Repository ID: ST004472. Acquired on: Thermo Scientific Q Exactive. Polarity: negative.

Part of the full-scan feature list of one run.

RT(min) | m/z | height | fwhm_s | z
1.07 | 252.941 | 1.1e5 | 12 | -
1.07 | 152.035 | 6.3e4 | 21 | -
1.07 | 199.954 | 5.1e4 | 17 | -
1.09 | 183.004 | 1.2e5 | 16 | 1
1.09 | 229.009 | 7.9e4 | 15 | -
1.09 | 242.961 | 4.7e4 | 9 | -
1.10 | 166.014 | 1.3e5 | 73 | -
1.10 | 197.958 | 1.2e5 | 15 | -
1.10 | 241.001 | 8.1e4 | 28 | -
1.10 | 302.928 | 8.1e4 | 14 | -
1.10 | 276.978 | 5.8e4 | 32 | -
1.10 | 344.975 | 5.4e4 | 15 | 1
1.10 | 301.932 | 4.4e4 | 12 | -
1.11 | 258.975 | 1.0e5 | 16 | -
1.11 | 197.020 | 4.5e4 | 14 | -
1.14 | 330.919 | 7.8e4 | 31 | -
1.14 | 380.905 | 7.0e4 | 27 | 1
1.27 | 312.908 | 1.1e5 | 31 | 1
1.29 | 329.152 | 6.5e4 | 46 | -
1.33 | 179.038 | 7.6e4 | 19 | -
1.34 | 248.973 | 8.2e4 | 56 | -
1.34 | 215.837 | 4.7e4 | 24 | -
1.38 | 179.038 | 8.1e4 | 3 | -
1.42 | 136.026 | 6.5e4 | 97 | -
1.43 | 118.918 | 8.4e4 | 40 | -
1.44 | 137.010 | 6.5e4 | 71 | -
1.44 | 121.004 | 5.7e4 | 52 | -
1.44 | 189.030 | 4.9e4 | 67 | -
1.46 | 165.019 | 1.9e5 | 70 | -
1.46 | 78.919 | 1.1e5 | 75 | -
1.46 | 136.015 | 9.3e4 | 75 | -
1.46 | 137.986 | 9.0e4 | 73 | -
1.46 | 90.010 | 7.8e4 | 51 | -
1.46 | 105.960 | 7.6e4 | 86 | -
1.46 | 187.107 | 7.6e4 | 95 | -
1.46 | 163.015 | 6.4e4 | 63 | -
1.46 | 136.999 | 6.4e4 | 63 | -
1.46 | 93.009 | 6.3e4 | 54 | -
1.46 | 94.005 | 5.2e4 | 54 | -
1.46 | 122.976 | 4.6e4 | 70 | -
1.46 | 160.026 | 4.3e4 | 61 | -
1.47 | 235.953 | 4.5e5 | 42 | -
1.47 | 208.934 | 4.4e5 | 40 | -
1.47 | 172.958 | 3.7e5 | 43 | -
1.47 | 146.024 | 2.5e5 | 74 | 1
1.47 | 196.994 | 2.2e5 | 17 | -
1.47 | 336.898 | 2.1e5 | 23 | 1
1.47 | 118.030 | 2.1e5 | 71 | -
1.47 | 210.931 | 1.8e5 | 41 | -
1.47 | 356.171 | 1.4e5 | 57 | 1
1.47 | 80.917 | 1.3e5 | 73 | -
1.47 | 119.976 | 1.2e5 | 62 | -
1.47 | 250.981 | 9.1e4 | 28 | -
1.47 | 278.000 | 7.7e4 | 42 | -
1.47 | 232.979 | 6.5e4 | 34 | -
1.47 | 236.953 | 6.0e4 | 42 | -
1.47 | 200.119 | 6.0e4 | 95 | -
1.47 | 339.927 | 5.6e4 | 30 | -
1.47 | 286.912 | 5.6e4 | 36 | -
1.47 | 313.931 | 4.5e4 | 43 | -
1.47 | 299.971 | 4.4e4 | 31 | -
1.47 | 232.924 | 4.4e4 | 55 | -
1.47 | 209.934 | 4.4e4 | 40 | -
1.48 | 300.968 | 1.9e5 | 30 | -
1.48 | 276.931 | 1.9e5 | 36 | -
1.48 | 258.921 | 1.6e5 | 27 | -
1.48 | 144.045 | 1.1e5 | 79 | -
1.48 | 222.990 | 7.6e4 | 41 | -
1.48 | 275.935 | 4.8e4 | 36 | -
1.48 | 335.902 | 4.6e4 | 28 | -
1.49 | 179.038 | 1.7e5 | 6 | -
1.51 | 71.013 | 5.4e4 | 89 | -
1.53 | 116.072 | 2.5e5 | 34 | 1
1.53 | 167.065 | 7.2e4 | 30 | -
1.53 | 157.087 | 6.8e4 | 76 | -
1.53 | 105.038 | 5.9e4 | 32 | -
1.58 | 134.047 | 1.0e5 | 43 | -
1.58 | 92.034 | 4.7e4 | 37 | -
1.61 | 109.040 | 4.8e4 | 75 | -
1.95 | 98.949 | 4.1e5 | 10 | -
1.95 | 489.277 | 2.0e5 | 9 | 1
1.95 | 298.943 | 8.9e4 | 10 | -
1.96 | 239.997 | 2.8e5 | 14 | -
1.96 | 100.946 | 1.4e5 | 8 | -
1.97 | 217.976 | 7.5e4 | 10 | -
1.98 | 220.968 | 5.7e4 | 9 | -
1.99 | 473.282 | 2.2e5 | 8 | 1
1.99 | 279.163 | 1.8e5 | 8 | 1
1.99 | 218.979 | 1.3e5 | 9 | -
1.99 | 309.174 | 1.0e5 | 8 | 1
1.99 | 307.195 | 8.1e4 | 8 | 1
1.99 | 136.040 | 6.7e4 | 52 | -
1.99 | 323.190 | 5.7e4 | 7 | 1
1.99 | 439.113 | 5.4e4 | 8 | -
2.01 | 215.997 | 2.7e5 | 11 | -
2.01 | 547.282 | 6.1e4 | 7 | 1
2.02 | 293.179 | 8.9e4 | 4 | -
2.02 | 187.007 | 7.0e4 | 9 | -
2.02 | 98.956 | 4.3e4 | 12 | -
2.03 | 200.986 | 2.4e5 | 11 | 1
2.03 | 212.002 | 7.2e4 | 14 | -
2.03 | 158.987 | 6.4e4 | 11 | -
2.03 | 350.500 | 4.3e4 | 5 | 2
2.04 | 339.200 | 4.5e5 | 8 | 1
2.04 | 250.145 | 1.8e5 | 8 | 1
2.04 | 224.002 | 1.1e5 | 10 | -
2.04 | 241.976 | 7.1e4 | 14 | -
2.04 | 176.909 | 5.9e4 | 12 | -
2.04 | 499.149 | 4.3e4 | 9 | -
2.06 | 315.137 | 4.3e5 | 8 | 1
2.06 | 297.153 | 3.5e5 | 8 | 1
2.06 | 328.065 | 5.3e4 | 11 | -
2.06 | 148.906 | 5.1e4 | 18 | -
2.07 | 283.110 | 1.9e5 | 8 | 1
2.07 | 146.908 | 1.2e5 | 20 | -
2.07 | 227.997 | 9.4e4 | 12 | -
2.08 | 229.958 | 1.1e5 | 12 | -
2.08 | 230.997 | 7.0e4 | 12 | -
2.11 | 188.002 | 7.5e4 | 11 | -
2.11 | 156.012 | 5.0e4 | 12 | -
2.12 | 230.013 | 1.0e5 | 11 | 1
2.13 | 243.992 | 3.9e5 | 12 | 1
2.13 | 287.002 | 9.2e4 | 5 | 1
2.13 | 188.905 | 7.9e4 | 18 | -
2.14 | 270.008 | 6.2e4 | 17 | -
2.14 | 300.870 | 4.8e4 | 18 | -
2.15 | 224.997 | 4.6e4 | 12 | -
2.16 | 239.013 | 3.6e5 | 11 | 1
2.16 | 217.017 | 2.4e5 | 10 | 1
2.16 | 259.969 | 7.7e4 | 12 | -
2.17 | 126.950 | 4.3e4 | 9 | -
2.19 | 126.952 | 6.9e4 | 3 | -
2.20 | 203.002 | 1.2e5 | 10 | -
2.22 | 195.139 | 1.5e5 | 6 | 1
2.23 | 248.080 | 9.0e4 | 5 | 2
2.24 | 126.953 | 1.3e5 | 6 | -
2.27 | 199.007 | 6.3e4 | 6 | -
2.27 | 196.025 | 5.6e4 | 7 | -
2.28 | 194.906 | 1.2e5 | 16 | -
2.28 | 181.017 | 8.7e4 | 6 | -
2.29 | 93.034 | 9.1e4 | 44 | -
2.30 | 246.007 | 3.9e5 | 13 | 1
2.30 | 82.954 | 1.6e5 | 12 | -
2.30 | 137.024 | 1.3e5 | 15 | -
2.30 | 84.951 | 6.4e4 | 12 | -
2.31 | 132.868 | 5.0e4 | 20 | -
2.31 | 271.228 | 4.5e4 | 5 | -
2.35 | 367.358 | 8.9e4 | 6 | 1
2.35 | 295.609 | 7.0e4 | 6 | 2
2.36 | 327.233 | 2.9e5 | 5 | 1
2.36 | 263.013 | 5.7e4 | 11 | -
2.38 | 227.165 | 2.3e5 | 5 | 1
2.38 | 337.311 | 1.1e5 | 6 | 1
2.38 | 339.326 | 1.0e5 | 6 | 1
2.38 | 150.056 | 6.1e4 | 20 | -
2.38 | 325.311 | 5.0e4 | 6 | -
2.39 | 283.111 | 2.6e5 | 2 | 1
2.39 | 243.160 | 1.2e5 | 6 | 1
2.39 | 309.279 | 6.0e4 | 5 | -
2.40 | 101.024 | 3.4e5 | 21 | -
2.40 | 297.279 | 7.5e4 | 7 | 1
2.41 | 250.019 | 2.3e5 | 14 | -
2.41 | 138.056 | 9.9e4 | 12 | -
2.41 | 329.248 | 9.5e4 | 5 | 1
2.41 | 305.248 | 7.8e4 | 4 | 1
2.41 | 177.996 | 4.4e4 | 9 | -
2.42 | 182.046 | 4.7e5 | 8 | 1
2.42 | 379.252 | 2.0e5 | 5 | 1
2.42 | 343.285 | 1.9e5 | 6 | 1
2.42 | 339.927 | 1.2e5 | 17 | -
2.42 | 567.535 | 1.0e5 | 3 | 1
2.42 | 284.114 | 9.1e4 | 6 | -
2.42 | 199.134 | 7.0e4 | 6 | -
2.42 | 247.899 | 5.5e4 | 6 | -
2.42 | 248.149 | 4.5e4 | 9 | -
2.42 | 166.051 | 4.3e4 | 25 | -
2.43 | 171.102 | 1.7e5 | 2 | -
2.43 | 151.040 | 9.4e4 | 18 | -
2.43 | 105.046 | 5.9e4 | 84 | -
2.44 | 143.071 | 7.6e4 | 14 | -
2.44 | 209.129 | 5.5e4 | 5 | -
2.44 | 417.904 | 4.6e4 | 15 | -
2.44 | 267.232 | 4.6e4 | 5 | -
2.44 | 510.129 | 4.4e4 | 3 | -
2.45 | 283.415 | 3.4e5 | 4 | -
2.45 | 351.220 | 3.1e5 | 5 | 1
2.45 | 539.503 | 2.1e5 | 3 | 1
2.45 | 253.217 | 2.0e5 | 5 | 1
2.45 | 91.022 | 1.7e5 | 3 | -
2.45 | 134.894 | 1.1e5 | 34 | -
2.45 | 287.611 | 7.3e4 | 5 | -
2.46 | 163.040 | 4.5e5 | 6 | 1
2.46 | 171.102 | 3.3e5 | 5 | 1
2.46 | 511.472 | 2.8e5 | 4 | 1
2.46 | 166.040 | 2.6e5 | 2 | -
2.46 | 187.097 | 2.0e5 | 5 | -
2.46 | 107.050 | 6.5e4 | 8 | -
2.46 | 275.045 | 6.5e4 | 12 | -
2.46 | 301.238 | 5.7e4 | 5 | -
2.46 | 277.217 | 5.4e4 | 8 | -
